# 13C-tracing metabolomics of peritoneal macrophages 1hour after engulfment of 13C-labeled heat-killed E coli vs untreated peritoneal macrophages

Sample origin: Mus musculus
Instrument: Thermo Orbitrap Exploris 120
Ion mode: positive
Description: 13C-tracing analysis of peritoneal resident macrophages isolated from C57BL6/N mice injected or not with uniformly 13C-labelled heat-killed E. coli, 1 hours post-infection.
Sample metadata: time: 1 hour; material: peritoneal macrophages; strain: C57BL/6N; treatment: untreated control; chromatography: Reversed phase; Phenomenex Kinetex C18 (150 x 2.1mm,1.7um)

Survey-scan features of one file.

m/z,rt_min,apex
123.055,0.79,4.5e5
215.016,0.80,5.3e4
81.521,0.80,1.0e6
129.052,0.81,6.2e4
182.081,0.82,1.2e5
110.522,0.83,7.2e4
190.988,0.84,2.2e5
126.972,0.84,1.2e5
137.988,0.84,7.9e4
170.982,0.84,1.0e5
86.097,0.85,1.1e5
132.102,0.86,9.2e5
110.522,0.86,8.5e4
214.004,0.87,9.1e4
144.982,0.88,6.1e4
81.521,0.88,1.1e6
90.009,0.88,8.3e4
82.537,0.89,1.1e6
110.522,0.89,6.4e4
142.966,0.90,7.8e4
128.951,0.90,6.2e4
81.521,0.90,1.1e6
168.013,0.90,5.1e4
110.020,0.92,8.3e5
70.013,0.92,4.8e5
81.521,0.92,1.1e6
158.961,0.93,8.6e5
100.510,0.94,6.0e5
110.522,0.94,8.0e4
81.521,0.97,1.2e6
194.118,0.97,5.3e4
110.020,0.98,9.8e5
232.980,0.98,1.5e5
82.537,0.99,1.1e6
110.020,1.01,1.1e6
173.078,1.02,1.5e5
73.532,1.02,1.8e5
82.537,1.02,1.2e6
90.009,1.03,1.0e5
110.542,1.03,1.3e5
111.020,1.04,9.6e5
82.022,1.04,6.0e4
130.008,1.05,9.0e4
84.081,1.06,8.4e5
83.038,1.08,1.2e5
110.522,1.10,1.1e5
83.038,1.11,1.1e5
85.065,1.11,5.2e4
145.035,1.12,9.2e4
81.521,1.14,1.2e6
131.904,1.14,8.1e4
101.509,1.14,7.8e4
98.014,1.15,3.4e5
110.522,1.15,9.9e4
119.528,1.16,5.6e4
83.038,1.17,1.2e5
82.537,1.19,1.2e6
81.521,1.19,1.2e6
143.040,1.20,9.5e4
207.985,1.21,5.5e4
148.977,1.22,2.4e5
143.997,1.22,1.8e5
150.014,1.23,9.1e4
81.521,1.23,1.2e6
91.028,1.23,2.2e5
202.078,1.25,1.0e6
111.020,1.25,7.6e5
176.013,1.26,1.4e5
100.014,1.26,1.0e5
101.096,1.26,1.6e5
87.081,1.27,2.5e5
79.018,1.27,9.9e5
82.537,1.28,1.2e6
99.034,1.29,5.1e4
70.013,1.29,6.3e5
176.972,1.30,5.6e5
110.522,1.30,9.0e4
81.521,1.30,1.2e6
83.536,1.30,1.5e5
92.522,1.32,7.5e4
159.962,1.32,5.0e4
81.521,1.33,1.2e6
82.537,1.33,1.2e6
114.972,1.33,1.5e5
184.961,1.34,5.5e4
91.028,1.34,2.1e5
88.023,1.34,1.6e5
71.029,1.35,8.6e4
148.019,1.35,7.2e4
166.086,1.35,2.5e5
81.521,1.36,1.2e6
130.967,1.36,2.0e5
156.966,1.36,1.3e5
158.003,1.37,4.9e5
223.064,1.37,1.1e5
200.972,1.38,1.8e5
81.521,1.39,1.2e6
151.035,1.39,1.3e5
254.949,1.39,6.6e4
159.965,1.40,7.0e4
91.028,1.40,2.1e5
100.510,1.41,5.5e5
83.038,1.41,1.2e5
102.553,1.41,5.0e4
79.018,1.42,9.6e5
125.986,1.45,3.0e5
81.521,1.45,1.2e6
186.956,1.45,7.6e5
82.537,1.46,1.2e6
110.020,1.46,9.5e5
171.993,1.46,3.2e5
236.939,1.46,1.3e5
81.521,1.47,1.2e6
87.004,1.48,2.5e5
128.019,1.48,6.3e4
159.969,1.51,3.7e5
111.020,1.53,7.5e5
83.038,1.53,1.2e5
81.521,1.56,1.1e6
110.020,1.56,1.0e6
182.985,1.56,7.5e5
139.982,1.56,5.0e4
176.972,1.56,5.8e5
162.998,1.56,6.3e4
84.081,1.57,7.0e5
121.065,1.57,1.5e5
161.970,1.57,5.3e4
82.537,1.59,1.0e6
204.089,1.59,5.2e4
110.020,1.61,9.9e5
204.967,1.61,1.3e5
186.956,1.63,8.4e5
227.983,1.63,5.2e4
194.118,1.64,3.1e5
210.112,1.65,8.3e4
173.078,1.66,1.5e5
178.123,1.67,5.5e4
235.000,1.68,5.0e4
81.521,1.68,1.0e6
621.319,1.68,9.3e5
621.444,1.68,9.0e5
621.194,1.68,7.3e5
827.756,1.68,6.6e5
828.758,1.68,5.6e5
621.068,1.68,2.5e5
621.945,1.68,1.2e5
90.009,1.68,1.1e5
830.756,1.68,9.7e4
709.649,1.69,8.1e5
710.508,1.69,5.6e5
621.570,1.69,5.2e5
217.105,1.69,3.4e5
195.123,1.69,1.4e5
830.588,1.69,5.7e4
231.084,1.69,5.4e4
192.138,1.69,1.3e5
712.220,1.69,8.9e4
712.363,1.69,8.5e4
712.506,1.69,8.1e4
712.076,1.69,6.1e4
280.129,1.70,1.7e5
199.988,1.70,3.0e5
300.202,1.70,8.6e4
261.131,1.70,5.2e5
239.149,1.70,4.8e5
256.175,1.70,1.2e5
294.861,1.70,1.2e5
205.097,1.71,9.3e5
188.071,1.71,7.4e5
275.110,1.71,1.3e5
99.081,1.71,6.3e5
201.008,1.71,1.3e5
231.170,1.71,5.6e4
305.157,1.72,4.1e5
283.175,1.72,3.9e5
300.202,1.72,3.9e5
157.084,1.72,3.6e5
135.102,1.72,1.5e5
319.136,1.72,1.0e5
314.181,1.72,7.4e4
265.155,1.72,5.9e4
344.228,1.73,6.8e5
349.183,1.73,3.1e5
327.201,1.73,2.6e5
183.099,1.73,2.4e5
370.126,1.73,1.1e5
143.107,1.73,7.7e4
358.207,1.73,1.4e5
363.163,1.73,1.1e5
158.096,1.73,8.8e4
779.429,1.73,8.3e4
227.175,1.73,7.7e4
705.140,1.73,6.3e4
341.181,1.73,5.2e4
388.254,1.74,8.0e5
393.210,1.74,3.4e5
371.228,1.74,2.2e5
225.110,1.74,2.2e5
245.186,1.74,1.8e5
382.126,1.74,5.4e4
246.170,1.74,5.3e4
402.233,1.74,2.0e5
227.125,1.74,1.1e5
407.189,1.74,9.5e4
432.280,1.75,7.4e5
437.236,1.75,2.3e5
415.254,1.75,1.9e5
476.307,1.75,5.3e5
481.262,1.75,2.2e5
446.260,1.75,1.5e5
459.280,1.75,1.4e5
181.083,1.75,7.6e4
112.520,1.75,5.6e4
130.159,1.75,1.2e6
520.333,1.75,4.5e5
279.170,1.75,1.1e5
564.359,1.76,2.3e5
153.127,1.76,9.7e4
241.141,1.76,7.9e4
98.014,1.76,4.4e5
782.857,1.76,3.4e5
847.844,1.76,1.9e5
608.386,1.76,1.4e5
924.648,1.76,1.3e5
173.154,1.76,1.1e5
848.177,1.76,1.1e5
313.162,1.76,6.3e4
99.512,1.77,1.0e6
215.125,1.77,9.0e5
189.148,1.77,6.5e5
782.703,1.77,3.8e5
253.141,1.77,3.8e5
782.780,1.77,3.5e5
847.928,1.77,2.6e5
727.083,1.77,2.2e5
726.796,1.77,2.1e5
782.626,1.77,2.1e5
726.939,1.77,2.0e5
848.011,1.77,1.9e5
847.761,1.77,1.9e5
241.204,1.77,1.7e5
924.737,1.77,1.3e5
925.012,1.77,1.0e5
726.724,1.77,9.9e4
239.125,1.77,9.0e4
171.138,1.77,1.1e6
211.130,1.77,1.0e6
398.157,1.77,3.2e5
149.023,1.77,1.3e5
213.109,1.77,1.3e5
731.392,1.77,1.3e5
193.143,1.77,1.0e5
159.084,1.77,8.8e4
231.159,1.77,7.1e4
239.089,1.77,5.3e4
185.023,1.77,5.2e4
180.066,1.78,2.5e5
170.118,1.78,1.4e5
239.175,1.78,1.3e5
210.110,1.78,1.3e5
309.131,1.78,9.7e4
223.094,1.78,9.1e4
297.131,1.78,7.8e4
195.099,1.78,7.3e4
419.264,1.78,7.3e4
732.061,1.78,6.8e4
405.238,1.78,5.2e4
113.096,1.78,1.0e6
459.257,1.78,2.8e5
149.117,1.78,2.3e5
169.086,1.78,1.7e5
691.662,1.78,1.4e5
437.275,1.78,1.1e5
131.930,1.78,5.7e4
691.912,1.79,2.5e5
692.163,1.79,2.3e5
90.009,1.79,1.7e5
355.064,1.79,1.6e5
100.011,1.79,1.3e5
183.101,1.79,1.3e5
198.128,1.79,1.0e5
282.910,1.79,5.8e4
297.167,1.79,5.0e4
363.238,1.79,4.8e5
255.157,1.79,3.1e5
123.117,1.79,2.2e5
267.120,1.79,1.6e5
129.128,1.79,1.5e5
69.070,1.79,9.1e4
950.823,1.79,7.2e4
203.164,1.79,7.2e4
281.136,1.79,6.7e4
169.122,1.79,3.1e5
295.115,1.79,2.1e5
169.086,1.79,1.7e5
173.030,1.79,7.1e4
290.160,1.79,6.8e4
183.988,1.79,6.4e4
107.086,1.79,5.9e4
215.128,1.79,5.1e4
111.039,1.80,3.9e5
345.227,1.80,3.2e5
385.220,1.80,3.2e5
255.120,1.80,1.8e5
235.094,1.80,1.6e5
243.280,1.80,1.6e5
245.138,1.80,1.5e5
174.185,1.80,8.9e4
270.042,1.80,8.5e4
155.993,1.80,7.9e4
380.264,1.80,7.1e4
237.110,1.80,7.0e4
214.141,1.80,6.2e4
285.131,1.80,1.5e5
291.196,1.80,9.3e4
227.128,1.80,8.3e4
362.254,1.80,6.1e4
253.104,1.80,5.9e4
199.029,1.80,5.5e4
341.157,1.81,1.5e5
283.115,1.81,1.5e5
225.146,1.81,9.6e4
116.107,1.81,6.9e4
355.173,1.81,6.3e4
278.160,1.81,4.9e4
185.154,1.81,1.7e5
174.953,1.81,1.4e5
313.162,1.81,9.3e4
265.105,1.81,8.3e4
321.131,1.81,8.1e4
257.168,1.81,6.6e4
199.094,1.81,5.5e4
167.013,1.82,3.0e5
194.115,1.82,1.8e5
172.133,1.82,1.2e5
426.189,1.82,1.0e5
209.115,1.82,9.8e4
191.164,1.82,9.0e4
411.199,1.82,8.0e4
325.126,1.82,7.0e4
139.018,1.82,6.0e4
257.172,1.82,5.0e4
309.127,1.82,9.5e5
102.536,1.82,2.2e5
129.091,1.82,1.0e5
123.040,1.82,8.0e4
496.340,1.83,6.1e5
195.993,1.83,1.7e5
327.141,1.83,5.3e4
273.167,1.83,8.3e5
99.512,1.83,7.7e5
172.956,1.83,4.0e5
251.185,1.83,3.5e5
217.180,1.83,2.8e5
271.115,1.83,1.6e5
116.053,1.83,1.5e5
281.172,1.83,1.5e5
223.181,1.83,1.4e5
419.264,1.83,1.3e5
303.058,1.83,1.3e5
200.996,1.83,9.7e4
214.123,1.83,9.0e4
269.172,1.83,8.8e4
94.546,1.83,8.2e4
259.190,1.83,6.5e4
357.152,1.83,5.5e4
127.112,1.84,5.3e5
97.065,1.84,1.8e5
138.555,1.84,8.5e4
415.194,1.84,5.2e4
296.146,1.84,4.9e4
137.133,1.84,6.3e5
97.515,1.84,4.7e5
284.058,1.84,1.9e5
271.151,1.84,1.2e5
311.146,1.84,1.1e5
201.185,1.84,8.8e4
81.070,1.84,7.3e4
213.112,1.84,6.6e4
291.120,1.84,5.8e4
95.086,1.84,5.7e4
329.159,1.84,2.6e5
90.009,1.84,2.0e5
125.096,1.84,1.2e5
153.091,1.84,8.0e4
267.156,1.84,7.8e4
277.105,1.84,5.8e4
223.169,1.84,5.5e4
385.183,1.84,5.3e4
187.096,1.84,4.8e4
441.246,1.85,7.5e5
269.136,1.85,3.1e5
241.180,1.85,9.3e4
128.107,1.85,8.9e4
397.183,1.85,8.6e4
191.164,1.85,6.6e4
165.091,1.85,5.9e4
339.141,1.85,4.3e5
114.074,1.85,2.1e5
401.253,1.85,1.3e5
